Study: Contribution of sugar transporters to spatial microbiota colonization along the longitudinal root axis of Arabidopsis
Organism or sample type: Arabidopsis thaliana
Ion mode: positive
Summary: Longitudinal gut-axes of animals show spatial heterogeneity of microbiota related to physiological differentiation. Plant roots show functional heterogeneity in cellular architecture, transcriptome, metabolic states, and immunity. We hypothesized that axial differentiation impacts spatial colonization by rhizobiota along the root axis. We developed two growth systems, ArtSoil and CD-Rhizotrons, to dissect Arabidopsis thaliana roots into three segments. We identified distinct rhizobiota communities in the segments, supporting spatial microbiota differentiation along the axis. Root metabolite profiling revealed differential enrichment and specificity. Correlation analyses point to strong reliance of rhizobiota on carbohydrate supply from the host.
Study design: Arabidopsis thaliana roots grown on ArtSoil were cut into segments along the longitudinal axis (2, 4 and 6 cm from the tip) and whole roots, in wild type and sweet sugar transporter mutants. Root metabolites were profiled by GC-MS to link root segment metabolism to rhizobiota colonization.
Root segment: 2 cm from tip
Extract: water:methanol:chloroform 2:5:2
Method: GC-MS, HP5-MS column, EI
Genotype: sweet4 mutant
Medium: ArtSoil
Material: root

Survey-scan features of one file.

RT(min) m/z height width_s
12.82 277.1 3.5e3 2
12.82 307.1 1.6e4 2
12.82 189.0 6.3e3 2
12.82 205.1 4.0e3 2
12.82 233.0 2.2e3 2
12.83 190.0 1.8e3 2
12.83 187.1 2.4e3 2
12.83 169.0 2.0e3 2
12.83 303.1 1.9e3 2
12.84 204.1 5.3e3 3
12.86 116.0 1.8e4 2
12.86 275.1 1.2e4 2
12.86 145.1 7.7e3 2
12.86 160.1 7.5e3 2
12.86 172.1 7.2e3 2
12.86 139.0 7.1e3 2
12.86 115.0 6.7e3 2
12.86 72.1 6.2e3 3
12.86 142.0 4.8e3 2
12.86 186.0 4.4e3 2
12.86 61.0 4.2e3 2
12.86 159.0 4.0e3 2
12.86 185.0 3.4e3 2
12.86 114.0 2.5e3 2
12.86 272.0 2.4e3 2
12.86 201.0 2.4e3 2
12.86 141.0 2.2e3 3
12.86 118.0 1.8e3 2
12.86 158.0 1.8e4 2
12.86 229.1 1.8e4 2
12.86 230.1 9.4e3 2
12.86 130.0 9.4e3 2
12.86 128.1 8.2e3 2
12.86 243.1 7.2e3 2
12.86 117.0 6.0e3 5
12.86 140.0 5.7e3 2
12.86 257.1 5.4e3 2
12.86 132.0 5.3e3 2
12.86 113.0 4.4e3 2
12.86 144.0 3.7e3 2
